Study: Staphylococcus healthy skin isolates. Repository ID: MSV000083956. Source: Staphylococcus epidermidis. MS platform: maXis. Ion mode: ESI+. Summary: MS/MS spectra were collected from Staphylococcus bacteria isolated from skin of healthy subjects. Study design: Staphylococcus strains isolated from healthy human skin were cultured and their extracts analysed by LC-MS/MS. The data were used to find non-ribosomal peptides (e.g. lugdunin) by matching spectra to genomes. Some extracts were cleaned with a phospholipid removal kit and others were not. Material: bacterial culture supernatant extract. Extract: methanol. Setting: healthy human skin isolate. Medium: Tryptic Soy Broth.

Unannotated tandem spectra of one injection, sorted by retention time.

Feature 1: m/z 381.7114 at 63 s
91.055;90
110.072;133
120.078;120
129.102;271
136.077;999
137.079;197
156.078;286
181.094;205
197.124;108
207.111;136
215.139;482
235.106;115
239.109;159
239.150;322
240.126;327
257.163;144
270.148;204
275.101;225
292.129;607
351.171;107
380.194;578
381.710;461

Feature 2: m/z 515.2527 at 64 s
110.070;72
129.103;44
155.081;39
186.125;99
205.084;31
214.120;31
244.131;38
244.166;65
286.177;69
302.135;999
303.138;111
513.254;34
515.255;255

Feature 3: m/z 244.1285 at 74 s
86.097;127
129.098;145
130.076;96
143.084;125
145.076;96
147.057;116
148.069;140
148.119;154
170.061;99
181.064;104
181.094;378
183.148;102
197.129;124
201.121;155
217.127;220
219.131;102
225.120;112
226.157;119
227.085;149
231.003;142
236.122;116
244.132;999

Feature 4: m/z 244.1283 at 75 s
86.095;178
88.039;72
93.048;91
120.081;106
125.073;86
129.101;157
130.104;76
146.038;78
147.081;75
158.116;101
164.071;85
169.100;114
173.131;71
181.103;76
187.147;77
197.182;75
217.131;136
227.082;82
227.111;142
228.174;77
229.120;93
244.130;999

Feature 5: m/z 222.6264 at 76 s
84.044;298
86.092;152
115.088;249
120.083;383
126.053;127
130.049;999
131.058;178
157.134;155
166.056;99
173.129;604
174.127;201
178.084;210
185.133;106
193.126;113
196.140;134
197.127;196
198.122;127
201.121;436
205.084;97
207.066;157
213.163;240
214.132;150

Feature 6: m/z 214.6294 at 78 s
84.042;272
86.079;196
110.070;220
115.084;460
129.066;228
130.025;400
130.049;999
131.060;240
131.117;236
147.074;208
157.135;208
168.102;200
173.083;256
173.138;276
174.025;176
181.103;316
185.128;543
186.139;252
187.147;396
197.083;192
211.034;224
211.148;208

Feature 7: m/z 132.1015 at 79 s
86.095;383
87.101;106
132.104;999

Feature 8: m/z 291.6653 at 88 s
110.073;251
118.087;462
129.103;999
132.066;309
171.120;191
212.108;202
215.137;639
219.155;258
221.173;393
229.118;204
240.114;318
241.091;240
244.166;315
245.149;526
246.136;193
247.114;289
247.159;204
254.143;209
260.150;278
274.128;195
275.096;266
283.157;426

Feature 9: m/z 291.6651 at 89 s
84.047;692
110.072;655
113.116;328
118.089;396
129.096;409
130.072;546
132.066;615
157.131;510
182.086;465
188.070;457
201.103;340
215.139;748
219.160;999
226.161;421
227.138;530
240.135;417
244.149;522
245.162;344
247.108;821
247.155;837
268.961;344
290.112;324

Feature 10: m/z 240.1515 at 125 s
86.099;999
110.072;748
111.076;224
117.074;216
127.081;299
138.071;255
144.079;533
162.104;246
166.063;370
173.082;176
178.101;273
183.133;176
192.036;282
199.177;220
203.196;264
207.129;167
229.154;990
230.154;290
234.118;304
235.110;718
236.121;440
240.154;229

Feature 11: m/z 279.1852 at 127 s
116.071;999
117.069;49
129.102;202
185.162;33
197.166;39
212.138;76
213.156;31
228.171;31
230.150;126
256.165;99
279.184;34

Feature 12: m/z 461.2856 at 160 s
110.070;90
178.131;58
183.148;125
197.127;179
198.136;64
201.124;61
211.142;66
215.140;67
223.157;205
224.162;57
229.154;999
230.153;90
251.151;379
252.151;80
263.137;186
264.140;85
330.176;65
360.189;194
361.201;64
433.291;91
459.262;657
461.283;701

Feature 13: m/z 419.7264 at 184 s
118.085;40
120.080;40
133.062;46
155.082;62
183.144;65
213.090;65
217.133;75
230.113;999
231.117;114
240.171;45
245.128;92
252.135;56
337.226;94
365.217;132
366.214;35
399.203;51

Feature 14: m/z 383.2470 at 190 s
86.096;71
130.050;34
147.076;120
169.133;135
183.148;38
185.164;352
186.169;31
197.128;55
211.140;98
213.159;310
214.162;34
227.102;93
244.129;999
245.132;95
310.211;146
326.245;102

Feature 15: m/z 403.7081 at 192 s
110.074;66
116.071;481
120.077;145
169.097;96
174.127;110
187.111;65
217.105;77
217.133;159
218.140;63
219.148;336
220.150;104
227.104;198
229.154;142
244.115;71
245.059;74
245.113;999
246.115;362
247.147;168
289.178;75
316.168;125
338.151;69
402.207;89

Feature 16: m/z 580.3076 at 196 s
116.072;123
132.099;74
183.146;72
185.089;58
212.102;127
217.134;50
229.153;999
230.113;81
230.156;103
244.128;50
245.114;110
263.137;406
264.139;102
287.134;150
309.147;118
326.205;382
327.206;54
334.173;95
440.241;113
441.244;67
534.214;53
580.308;117

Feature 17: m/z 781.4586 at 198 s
181.134;150
215.136;931
227.104;195
229.152;999
230.110;288
231.114;151
244.130;422
245.126;381
252.136;171
263.147;150
337.216;221
341.173;149
342.180;150
442.247;167
455.252;177
469.295;166
530.303;528
531.303;190
540.373;469
583.329;212
588.313;190
728.788;171

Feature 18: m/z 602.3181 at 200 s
116.072;197
183.146;160
199.104;192
211.144;193
212.105;105
215.138;154
217.134;113
227.104;195
229.155;999
230.114;249
245.132;147
263.139;228
274.136;139
331.161;356
332.144;227
337.222;124
342.238;326
360.197;106
374.171;203
599.333;100
600.340;204
602.320;583

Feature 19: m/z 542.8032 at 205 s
116.071;600
120.078;188
132.103;161
172.072;304
195.109;251
197.123;400
211.141;198
212.102;348
215.138;335
217.137;309
229.149;480
230.107;249
244.123;269
263.138;446
271.139;558
282.086;276
296.198;187
299.175;153
360.139;183
360.189;999
361.191;553
540.329;281

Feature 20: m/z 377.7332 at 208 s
102.056;99
110.072;102
169.109;83
172.136;81
197.127;152
209.101;105
212.069;80
217.129;94
225.172;99
227.099;79
229.095;137
229.154;999
230.160;320
237.168;186
245.143;99
247.127;106
282.150;147
282.191;261
284.112;82
290.132;99
318.122;92
376.187;118

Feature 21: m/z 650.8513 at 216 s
116.070;64
173.129;99
183.148;78
197.128;66
201.123;97
211.147;62
213.088;79
215.139;61
227.099;80
229.154;297
230.112;999
231.118;124
244.127;297
245.128;133
300.189;266
310.216;85
337.227;60
338.229;58
344.182;173
365.221;56
463.254;98
594.331;83

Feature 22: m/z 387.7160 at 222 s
116.068;185
170.056;80
171.156;76
180.099;70
187.107;105
197.103;87
199.108;79
199.136;67
203.116;175
229.024;78
229.099;99
229.153;999
230.155;334
231.160;73
245.124;99
274.161;77
285.134;99
302.150;120
322.173;74
369.211;83
385.244;148
386.172;168

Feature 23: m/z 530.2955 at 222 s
115.089;74
116.073;239
127.091;141
155.081;79
183.154;92
185.165;169
197.127;96
215.136;458
216.137;141
226.107;105
227.106;85
228.133;82
229.153;999
230.120;94
230.156;168
244.131;132
245.100;76
246.122;85
328.225;96
344.179;88
376.223;79
530.292;606

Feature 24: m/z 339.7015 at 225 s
86.091;65
116.071;999
117.068;45
117.079;48
143.111;81
147.074;40
163.088;47
183.153;97
195.093;98
196.059;44
212.068;70
212.118;468
213.120;87
223.085;56
240.112;68
271.100;41
277.046;42
308.175;67
325.125;65
325.199;155
326.151;50
326.213;42

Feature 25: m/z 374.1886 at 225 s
86.075;44
105.068;50
116.069;249
118.063;150
148.056;42
174.127;999
182.120;51
217.132;285
229.145;42
230.119;51
231.149;603
233.146;70
245.104;62
252.066;56
259.143;345
263.026;44
263.137;960
264.144;42
277.158;73
279.139;57
326.141;49
355.185;44

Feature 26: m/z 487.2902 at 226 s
116.071;319
120.053;156
158.116;152
175.104;139
185.164;191
188.145;590
193.076;143
215.138;948
216.128;150
229.136;999
231.137;207
245.168;336
249.161;165
263.075;141
263.140;449
273.160;486
274.164;205
302.117;139
320.157;161
326.209;359
374.198;700
398.152;143

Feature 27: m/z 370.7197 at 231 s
110.099;222
160.126;225
163.078;257
170.159;202
174.119;330
183.149;268
184.137;245
197.071;222
197.129;206
212.094;206
226.119;260
227.924;288
228.110;210
244.133;999
273.194;770
275.190;280
277.197;268
298.174;377
301.144;210
301.193;653
301.973;210
305.100;202

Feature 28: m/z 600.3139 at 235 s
116.066;536
183.147;199
195.114;165
211.145;207
229.154;999
244.126;139
245.119;149
247.118;537
248.120;134
263.143;303
275.111;420
276.119;163
286.178;137
313.158;142
326.209;324
344.184;148
360.189;279
372.173;338
375.205;122
383.227;275
485.250;579
486.255;187

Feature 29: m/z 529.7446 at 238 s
116.074;589
118.081;150
120.052;133
155.078;270
183.152;207
187.094;135
210.127;127
226.089;135
227.117;298
229.156;999
230.162;245
234.112;150
236.101;173
243.105;171
245.123;268
255.108;625
256.111;165
283.102;340
326.209;420
380.159;266
394.161;133
397.167;133

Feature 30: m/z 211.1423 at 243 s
183.155;66
211.144;999

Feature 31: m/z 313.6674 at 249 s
116.070;506
160.050;77
178.061;179
183.151;32
188.048;63
200.160;94
206.055;223
211.148;44
217.071;51
231.075;33
273.074;35
273.134;999
274.141;208
301.128;294
302.130;60

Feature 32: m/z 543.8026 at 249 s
86.099;135
116.072;999
137.077;94
183.150;112
207.109;212
211.148;117
212.098;99
227.113;139
228.137;119
229.153;434
230.152;158
233.140;105
244.096;102
247.145;147
261.121;125
268.096;124
284.162;203
337.165;104
366.206;96
367.159;96
379.155;103
477.266;126

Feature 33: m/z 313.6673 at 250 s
116.069;536
117.072;64
123.044;53
160.050;84
178.059;173
183.148;90
188.047;45
200.164;222
205.073;63
206.056;258
207.051;50
211.148;66
232.089;36
255.122;38
259.187;41
259.208;52
273.133;999
274.096;42
274.133;161
295.228;112
301.126;225
302.117;36

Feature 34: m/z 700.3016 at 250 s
86.096;134
120.083;183
183.143;64
229.156;104
233.164;119
245.111;69
261.158;124
280.110;84
281.112;229
284.111;62
307.111;323
392.200;148
393.202;73
394.195;103
420.195;999
421.201;243
422.200;148
473.265;196
539.278;69
567.264;421
568.273;142
700.297;107

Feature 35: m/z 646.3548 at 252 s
160.110;97
169.087;43
183.144;54
211.149;46
223.105;51
229.148;89
259.178;112
261.131;50
263.140;268
264.142;75
287.177;157
326.146;50
326.209;60
342.180;53
348.187;118
360.190;999
361.194;290
373.121;50
461.269;101
532.264;55
644.005;74
646.348;317

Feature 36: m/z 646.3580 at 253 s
116.063;171
181.132;117
226.055;117
229.158;447
230.156;105
233.125;211
245.113;117
252.164;112
259.148;109
263.145;289
264.153;124
287.124;112
324.145;152
326.210;119
360.194;999
361.189;232
383.203;110
386.129;109
404.060;137
408.186;109
477.232;107
532.283;186

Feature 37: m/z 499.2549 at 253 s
116.070;282
203.113;102
213.127;93
214.993;98
215.127;131
216.135;115
229.160;103
230.117;110
241.154;97
243.109;999
245.127;92
261.113;89
267.128;139
271.062;102
271.108;666
279.172;89
318.168;128
368.161;514
369.164;199
474.228;89
474.267;98
499.256;387

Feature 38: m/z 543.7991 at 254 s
116.070;815
138.128;104
141.100;111
157.100;112
188.142;109
200.133;141
213.119;109
215.143;99
217.131;101
229.155;999
230.156;319
233.141;239
235.135;133
250.141;131
261.122;114
281.204;112
296.197;101
326.215;124
337.168;109
381.207;106
411.190;107
505.245;99

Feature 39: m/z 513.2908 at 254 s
116.066;417
126.060;180
133.073;222
136.081;201
171.150;438
172.123;254
172.154;174
199.147;207
211.152;281
223.146;183
227.115;225
229.121;171
229.152;692
230.101;257
233.160;177
245.086;296
245.117;999
262.146;207
265.150;201
269.195;177
328.218;275
340.161;236

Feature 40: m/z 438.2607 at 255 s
116.071;999
119.093;151
130.071;118
136.079;155
144.102;98
182.088;173
182.117;222
183.087;128
183.119;98
189.089;98
201.125;102
210.113;232
217.121;92
220.129;106
229.155;255
244.049;104
249.130;112
253.173;102
307.168;147
315.198;143
319.070;96
338.211;94

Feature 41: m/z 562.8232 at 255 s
116.072;62
120.082;100
124.111;96
148.062;64
171.145;72
193.097;282
194.093;93
198.114;84
213.083;129
217.129;66
221.092;398
226.119;119
227.112;112
228.112;60
229.149;173
230.114;999
307.116;84
339.199;112
342.180;124
344.184;109
446.202;76
455.265;138

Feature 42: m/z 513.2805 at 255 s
98.050;148
116.072;403
139.127;135
195.113;224
196.123;135
215.142;408
217.134;217
229.153;787
239.115;201
245.115;999
256.107;135
273.201;224
283.097;196
284.116;150
301.179;255
342.182;155
360.145;138
370.233;143
397.297;140
456.195;143
459.261;140
511.252;155

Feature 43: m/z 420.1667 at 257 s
102.052;353
116.056;446
185.160;333
217.137;500
229.155;440
230.093;553
231.132;633
235.015;393
245.099;346
257.093;792
261.075;999
270.154;400
275.094;360
292.093;386
293.111;433
303.073;386
321.146;486
374.124;340
374.158;453
396.130;413
399.140;380
412.188;353

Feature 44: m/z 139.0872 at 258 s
96.068;120
110.081;189
120.041;199
121.066;170
139.084;999

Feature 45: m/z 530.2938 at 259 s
126.053;182
155.079;231
183.144;258
188.080;145
212.081;145
227.107;157
229.153;999
230.158;391
264.122;224
270.160;170
273.128;145
288.090;160
299.134;221
308.139;150
360.144;143
366.198;261
379.129;143
384.196;143
417.219;253
470.240;148
497.213;160
530.290;681

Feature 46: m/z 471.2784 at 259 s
116.061;310
141.101;256
147.068;274
170.849;323
173.017;248
195.097;296
207.135;252
208.116;256
211.134;296
215.150;292
229.144;420
267.145;314
269.187;292
298.815;274
312.186;685
319.207;274
326.203;438
342.106;314
410.211;270
417.270;256
454.233;287
471.275;999

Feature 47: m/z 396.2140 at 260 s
81.046;122
132.993;100
147.078;100
194.122;139
197.126;123
203.132;125
229.088;100
229.154;999
240.045;436
257.038;100
258.065;210
259.066;114
273.127;150
286.175;253
303.149;102
312.162;120
325.137;819
326.145;158
353.143;540
368.116;116
379.142;127
392.944;104

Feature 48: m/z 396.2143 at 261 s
86.101;47
90.056;53
169.127;51
179.125;46
183.148;132
199.111;46
211.121;71
229.156;999
230.154;80
231.101;47
231.124;59
244.129;53
251.075;45
258.059;54
259.051;65
314.230;45
316.137;47
325.145;276
353.137;259
354.150;57
381.140;49
394.178;108

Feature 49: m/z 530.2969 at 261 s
117.076;159
140.974;131
155.084;226
164.134;146
172.072;211
200.072;200
204.119;146
206.057;211
229.122;202
229.154;999
230.121;131
230.161;190
232.111;153
261.180;146
273.130;138
287.040;146
299.143;381
300.139;344
326.209;138
363.174;172
398.196;138
456.109;136

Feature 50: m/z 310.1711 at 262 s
104.053;39
155.075;41
165.102;69
167.113;49
181.052;41
183.119;42
184.123;34
192.095;37
193.099;41
194.104;73
206.081;43
207.063;29
221.120;77
235.171;46
245.126;34
264.117;34
264.169;155
265.178;166
272.118;41
275.075;35
279.020;34
310.175;999

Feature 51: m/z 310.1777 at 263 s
85.094;91
104.056;119
120.078;71
153.091;89
158.100;89
161.134;67
162.088;71
165.055;89
165.087;123
183.152;57
193.088;99
208.139;104
209.093;111
211.140;79
231.095;60
233.228;84
238.079;59
264.167;161
265.178;198
271.135;92
273.193;55
310.176;999

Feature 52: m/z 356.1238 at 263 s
120.085;210
129.070;197
154.050;204
169.160;171
172.091;168
178.085;131
183.173;174
184.067;194
195.061;161
247.123;194
256.146;135
264.132;191
273.129;217
292.118;214
305.137;158
310.116;700
338.107;355
338.228;141
339.228;210
340.179;204
346.115;233
356.122;999

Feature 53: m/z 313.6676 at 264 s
86.093;79
116.071;999
117.071;33
183.153;89
188.047;160
189.078;50
205.063;40
206.007;33
206.054;245
211.144;90
231.084;32
231.126;148
259.124;35
273.133;812
274.138;91
301.130;515
302.128;98

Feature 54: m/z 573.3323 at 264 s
86.095;164
120.081;999
121.083;80
129.102;117
177.103;119
185.165;91
187.072;162
200.138;152
205.099;178
229.155;140
242.184;122
244.090;129
270.111;158
288.117;313
298.139;98
300.163;114
318.177;199
343.156;143
359.260;107
387.181;112
488.327;83
573.332;191

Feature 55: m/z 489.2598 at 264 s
86.093;92
132.078;112
132.101;107
155.081;83
160.110;107
197.164;84
217.128;191
229.100;115
229.150;999
230.159;208
232.150;92
245.098;125
259.145;81
284.165;83
295.110;109
311.246;81
323.158;162
326.188;94
351.171;159
383.220;195
399.209;164
448.217;88

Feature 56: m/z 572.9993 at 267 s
86.092;139
120.080;433
129.105;182
143.115;182
177.105;206
187.072;147
187.144;999
199.143;180
200.135;205
201.131;126
209.085;120
211.149;124
215.138;345
229.151;124
245.118;121
260.195;139
261.155;254
270.130;123
286.143;442
288.125;115
387.202;118
571.347;115

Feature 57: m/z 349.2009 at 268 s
86.097;101
116.070;46
132.102;92
183.148;103
211.146;64
229.156;999
230.157;165
231.124;281
259.118;654
260.120;64
329.182;31
347.212;49

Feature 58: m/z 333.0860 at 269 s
123.125;121
145.103;206
187.141;100
197.815;97
215.137;141
218.140;112
219.128;97
220.121;150
221.078;165
232.056;136
238.056;94
239.115;141
240.142;97
241.091;159
242.082;171
269.076;109
287.080;454
288.073;168
305.097;268
306.094;118
331.191;156
333.082;999

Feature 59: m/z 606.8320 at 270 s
195.113;78
199.108;322
213.117;77
227.086;122
227.102;197
229.159;115
231.121;91
245.129;156
259.173;159
272.067;128
287.175;280
293.117;75
326.167;103
342.177;116
343.173;100
344.180;999
345.184;347
427.268;109
455.270;148
583.257;118
583.319;332
584.322;92

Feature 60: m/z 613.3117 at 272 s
86.095;530
120.080;896
185.091;194
204.136;179
209.089;309
226.117;339
243.144;375
263.101;301
279.116;244
289.104;245
301.151;177
307.109;999
318.171;613
351.206;179
376.187;230
392.201;309
393.204;345
420.191;837
421.201;502
422.200;221
567.265;225
584.335;189
